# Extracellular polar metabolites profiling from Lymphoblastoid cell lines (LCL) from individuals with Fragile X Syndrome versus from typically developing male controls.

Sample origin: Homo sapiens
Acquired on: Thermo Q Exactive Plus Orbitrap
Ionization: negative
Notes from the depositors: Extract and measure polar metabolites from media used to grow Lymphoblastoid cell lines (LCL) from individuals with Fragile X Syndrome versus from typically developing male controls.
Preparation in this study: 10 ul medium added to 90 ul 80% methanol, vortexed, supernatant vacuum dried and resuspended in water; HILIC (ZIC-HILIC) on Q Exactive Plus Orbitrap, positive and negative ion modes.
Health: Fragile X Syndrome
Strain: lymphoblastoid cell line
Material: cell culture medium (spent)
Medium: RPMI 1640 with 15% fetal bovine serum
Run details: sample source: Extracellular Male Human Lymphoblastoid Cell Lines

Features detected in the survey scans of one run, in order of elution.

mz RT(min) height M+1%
177.041 6.16 1.1e5 -
223.073 6.16 1.1e5 -
193.072 6.16 1.1e5 -
176.046 6.16 1.1e5 -
187.073 6.16 1.1e5 -
185.046 6.16 1.1e5 -
172.051 6.16 1.0e5 -
197.082 6.16 1.0e5 -
151.050 6.16 1.0e5 -
165.041 6.16 1.0e5 -
182.046 6.16 1.0e5 -
98.035 6.16 1.0e5 -
227.105 6.16 9.7e4 -
176.057 6.16 9.6e4 -
140.045 6.16 9.6e4 -
148.062 6.16 9.5e4 -
230.068 6.16 9.4e4 -
170.046 6.16 9.3e4 -
172.070 6.16 9.3e4 -
154.061 6.16 9.2e4 -
203.057 6.16 9.2e4 -
218.104 6.16 9.0e4 -
158.054 6.16 8.8e4 -
201.089 6.16 8.7e4 -
232.084 6.16 8.7e4 -
227.068 6.16 8.7e4 -
222.078 6.16 8.6e4 -
94.040 6.16 8.5e4 -
212.057 6.16 8.3e4 -
180.077 6.16 8.2e4 -
122.071 6.16 7.8e4 -
136.014 6.16 7.6e4 -
108.032 6.16 7.4e4 -
108.044 6.16 7.2e4 -
115.050 6.16 7.1e4 -
95.060 6.16 7.0e4 -
104.024 6.16 6.9e4 -
144.019 6.16 6.9e4 -
192.077 6.16 6.9e4 -
207.088 6.16 6.9e4 -
242.078 6.16 6.8e4 -
238.084 6.16 6.7e4 -
134.912 6.16 6.4e4 -
180.041 6.16 6.3e4 -
218.068 6.16 6.3e4 -
239.068 6.16 6.2e4 -
220.083 6.16 6.1e4 -
254.105 6.16 6.0e4 -
97.003 6.16 5.8e4 -
106.048 6.16 5.7e4 -
246.100 6.16 5.7e4 -
217.073 6.16 5.4e4 -
234.100 6.16 5.0e4 -
235.073 6.16 5.0e4 -
199.098 6.16 5.0e4 -
194.056 6.16 4.8e4 -
231.100 6.16 4.6e4 -
215.057 6.16 4.6e4 -
121.059 6.16 4.3e4 -
140.034 6.16 4.3e4 -
161.913 6.19 1.2e5 -
141.066 6.19 8.6e4 -
213.186 6.19 6.6e4 -
141.029 6.19 6.1e4 -
244.987 6.19 4.6e4 -
170.996 6.21 1.8e5 -
136.998 6.21 8.0e4 -
153.066 6.21 4.3e4 -
178.902 6.23 2.8e5 -
117.019 6.23 1.2e5 -
74.992 6.23 1.0e5 -
80.010 6.23 4.8e4 -
222.098 6.23 4.4e4 -
215.067 6.26 8.8e4 -
109.076 6.26 5.4e4 -
94.037 6.26 5.0e4 -
155.045 6.26 4.5e4 -
196.903 6.28 1.1e5 -
146.024 6.28 5.5e4 -
316.890 6.28 5.4e4 -
126.904 6.28 4.4e4 -
180.033 6.31 3.1e5 -
265.044 6.31 5.7e4 -
114.933 6.33 3.1e5 -
153.029 6.33 1.8e5 -
117.019 6.33 1.3e5 -
197.082 6.33 6.6e4 -
157.086 6.36 1.1e5 -
136.998 6.36 7.2e4 -
187.081 6.36 4.3e4 -
202.119 6.38 1.1e5 -
139.014 6.38 8.8e4 -
171.040 6.38 8.7e4 -
122.966 6.38 5.3e4 -
108.019 6.40 4.0e5 -
173.007 6.40 1.8e5 -
259.130 6.40 7.5e4 -
248.957 6.40 6.1e4 -
252.950 6.40 4.6e4 -
218.068 6.40 4.2e4 -
